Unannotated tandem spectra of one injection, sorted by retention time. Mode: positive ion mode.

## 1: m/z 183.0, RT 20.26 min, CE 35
strong (>30%): 141.8

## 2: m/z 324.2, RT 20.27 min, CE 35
strong (>30%): 268.1

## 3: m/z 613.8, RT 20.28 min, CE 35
strong (>30%): 597.0

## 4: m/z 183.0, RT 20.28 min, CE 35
strong (>30%): 141.9

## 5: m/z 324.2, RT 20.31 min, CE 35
strong (>30%): 268.2

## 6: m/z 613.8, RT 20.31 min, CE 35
strong (>30%): 499.3

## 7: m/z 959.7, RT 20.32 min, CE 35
strong (>30%): 751.9 942.6

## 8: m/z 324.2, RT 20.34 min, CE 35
strong (>30%): 268.1

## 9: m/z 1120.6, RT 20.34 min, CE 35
strong (>30%): 790.2 893.6 990.1

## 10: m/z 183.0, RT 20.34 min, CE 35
strong (>30%): 141.9
weak (<5%): 159.9

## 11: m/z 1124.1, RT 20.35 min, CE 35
strong (>30%): 321.2 461.9

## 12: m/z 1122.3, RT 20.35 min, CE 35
strong (>30%): 878.2 989.9 991.2 1122.2
medium (5-30%): 678.3

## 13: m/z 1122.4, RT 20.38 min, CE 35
strong (>30%): 534.3 678.4 746.2 990.2 1082.7 1122.2
medium (5-30%): 298.5 654.2 890.3 990.9 1023.5

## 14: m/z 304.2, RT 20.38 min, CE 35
strong (>30%): 262.8 263.9 285.9 286.9
medium (5-30%): 223.3 226.9 257.6 258.8 269.3 276.4 304.3

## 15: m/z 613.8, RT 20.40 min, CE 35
strong (>30%): 594.8
medium (5-30%): 427.4 518.1

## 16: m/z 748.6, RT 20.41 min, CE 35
strong (>30%): 738.2

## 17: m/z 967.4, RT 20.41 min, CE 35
strong (>30%): 368.4 630.1 690.3 835.0

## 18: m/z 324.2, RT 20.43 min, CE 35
strong (>30%): 269.2
medium (5-30%): 268.2
weak (<5%): 213.2

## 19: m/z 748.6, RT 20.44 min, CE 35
strong (>30%): 352.2 727.2
medium (5-30%): 720.3 730.7

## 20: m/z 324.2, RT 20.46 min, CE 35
strong (>30%): 269.1
medium (5-30%): 268.2

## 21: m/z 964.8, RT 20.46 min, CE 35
strong (>30%): 257.7 300.4

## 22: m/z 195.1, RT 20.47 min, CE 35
strong (>30%): 137.9
medium (5-30%): 88.9 133.1 153.9 165.7 177.0
weak (<5%): 106.7

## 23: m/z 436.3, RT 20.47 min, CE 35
strong (>30%): 392.1
medium (5-30%): 391.1 396.0 400.0 419.3
weak (<5%): 301.6

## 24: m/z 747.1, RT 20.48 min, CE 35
strong (>30%): 315.1 646.7

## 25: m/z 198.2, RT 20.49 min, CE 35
strong (>30%): 83.0 93.0 96.9 107.0 109.0 114.1 121.0 125.2 128.0 180.0
medium (5-30%): 67.0 69.0 95.1 99.9 139.1 156.7 161.3 181.2

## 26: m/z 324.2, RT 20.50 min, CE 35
strong (>30%): 269.2
medium (5-30%): 145.9 212.1 241.1 268.2

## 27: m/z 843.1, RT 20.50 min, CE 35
strong (>30%): 552.0
medium (5-30%): 253.3

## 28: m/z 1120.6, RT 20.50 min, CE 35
strong (>30%): 566.4 1057.6

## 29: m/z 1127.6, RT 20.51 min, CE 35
strong (>30%): 483.4 784.8

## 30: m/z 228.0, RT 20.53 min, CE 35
strong (>30%): 187.0
medium (5-30%): 204.9

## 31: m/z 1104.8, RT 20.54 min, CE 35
strong (>30%): 952.3

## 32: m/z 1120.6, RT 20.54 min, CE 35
strong (>30%): 1114.2

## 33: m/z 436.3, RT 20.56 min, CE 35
strong (>30%): 390.9

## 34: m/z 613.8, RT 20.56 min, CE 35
strong (>30%): 353.5 545.6 594.9 596.7

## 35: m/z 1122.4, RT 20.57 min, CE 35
strong (>30%): 990.2 1122.2
medium (5-30%): 759.0 778.1 878.2 880.0 890.4

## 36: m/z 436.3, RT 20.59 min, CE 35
strong (>30%): 390.9
medium (5-30%): 279.1
weak (<5%): 260.3 422.5

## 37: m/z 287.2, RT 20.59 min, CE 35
strong (>30%): 269.2
medium (5-30%): 109.0 125.0 147.0 175.1 199.2 225.1 228.1 246.8
weak (<5%): 161.1

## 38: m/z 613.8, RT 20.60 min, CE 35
strong (>30%): 307.5 589.3

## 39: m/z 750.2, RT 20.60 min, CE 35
strong (>30%): 268.7 644.0

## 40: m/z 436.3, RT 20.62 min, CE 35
strong (>30%): 391.0

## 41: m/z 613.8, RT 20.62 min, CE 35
strong (>30%): 604.3 613.9
medium (5-30%): 583.8

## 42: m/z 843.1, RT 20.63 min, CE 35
strong (>30%): 758.0 796.7

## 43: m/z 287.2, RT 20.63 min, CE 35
strong (>30%): 223.2 269.0
medium (5-30%): 95.2 111.0 151.3 162.9 165.1 175.0 187.0 191.2 198.9 207.2 225.2 243.6

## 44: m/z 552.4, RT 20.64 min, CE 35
strong (>30%): 294.2 347.4 478.4 493.0 507.0 535.4

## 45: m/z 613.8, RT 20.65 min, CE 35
strong (>30%): 287.2 596.5

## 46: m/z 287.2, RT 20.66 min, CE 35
strong (>30%): 166.5 175.0 186.9 189.3 242.3 245.7
medium (5-30%): 113.2

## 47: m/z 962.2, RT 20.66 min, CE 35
strong (>30%): 351.3

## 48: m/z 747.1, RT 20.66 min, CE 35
strong (>30%): 618.7 718.7

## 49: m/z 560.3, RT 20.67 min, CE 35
strong (>30%): 418.9 514.3 517.2 542.9 560.7
medium (5-30%): 308.1 523.9

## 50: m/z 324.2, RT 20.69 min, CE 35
strong (>30%): 268.1

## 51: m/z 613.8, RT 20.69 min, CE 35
strong (>30%): 279.1 567.2 586.8 595.2

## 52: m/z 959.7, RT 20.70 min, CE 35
strong (>30%): 874.9

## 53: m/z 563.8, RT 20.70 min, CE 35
strong (>30%): 255.4 321.0 381.6 441.3
medium (5-30%): 313.4

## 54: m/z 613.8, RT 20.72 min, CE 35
strong (>30%): 557.4 567.3 572.9
medium (5-30%): 247.8 269.4 283.4 339.3 595.6

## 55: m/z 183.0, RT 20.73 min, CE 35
strong (>30%): 141.9

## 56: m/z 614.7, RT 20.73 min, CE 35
strong (>30%): 468.4 595.7 596.5
medium (5-30%): 384.9 568.9 577.7

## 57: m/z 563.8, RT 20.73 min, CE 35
strong (>30%): 388.1 461.8 521.8 536.4 545.5
medium (5-30%): 233.2

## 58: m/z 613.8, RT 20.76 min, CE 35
strong (>30%): 455.2 529.4 558.9 571.7
medium (5-30%): 299.9

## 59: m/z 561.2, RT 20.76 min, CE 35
strong (>30%): 146.4 501.1 514.9 544.1

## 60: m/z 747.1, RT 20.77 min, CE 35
strong (>30%): 463.8 582.3

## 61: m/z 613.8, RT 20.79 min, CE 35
strong (>30%): 220.8 432.4 561.5
medium (5-30%): 415.6 455.0 568.1

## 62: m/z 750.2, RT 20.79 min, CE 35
strong (>30%): 611.7 711.9 726.7

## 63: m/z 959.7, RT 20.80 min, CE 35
strong (>30%): 959.5

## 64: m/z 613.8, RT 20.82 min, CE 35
strong (>30%): 397.1 594.8

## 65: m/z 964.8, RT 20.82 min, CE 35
strong (>30%): 503.1 525.3 876.8 947.3

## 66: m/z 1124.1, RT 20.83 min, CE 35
strong (>30%): 890.6 956.5 992.4
medium (5-30%): 856.3

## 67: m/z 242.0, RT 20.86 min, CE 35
strong (>30%): 200.8
medium (5-30%): 165.2

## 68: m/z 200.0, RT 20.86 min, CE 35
strong (>30%): 158.9
medium (5-30%): 66.8 95.0 145.4 182.0
weak (<5%): 182.9

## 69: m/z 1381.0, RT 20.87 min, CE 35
strong (>30%): 476.9
medium (5-30%): 1013.7

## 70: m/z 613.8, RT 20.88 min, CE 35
strong (>30%): 221.3 470.5 555.0

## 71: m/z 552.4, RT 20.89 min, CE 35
strong (>30%): 390.1 515.0 521.6 531.8

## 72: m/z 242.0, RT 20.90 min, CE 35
strong (>30%): 200.9
medium (5-30%): 180.5 205.0 210.1 212.5 220.9
weak (<5%): 164.3

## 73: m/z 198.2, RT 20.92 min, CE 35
strong (>30%): 67.2 69.0 83.0 93.0 94.9 97.0 100.1 111.0 125.1 128.2 156.2 157.0 180.1
medium (5-30%): 86.1 107.3 151.1 163.1 177.4

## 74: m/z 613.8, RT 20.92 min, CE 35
strong (>30%): 397.3

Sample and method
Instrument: LTQ-FT (Thermo Fisher Scientific)
Sample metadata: blank or medium control
Project: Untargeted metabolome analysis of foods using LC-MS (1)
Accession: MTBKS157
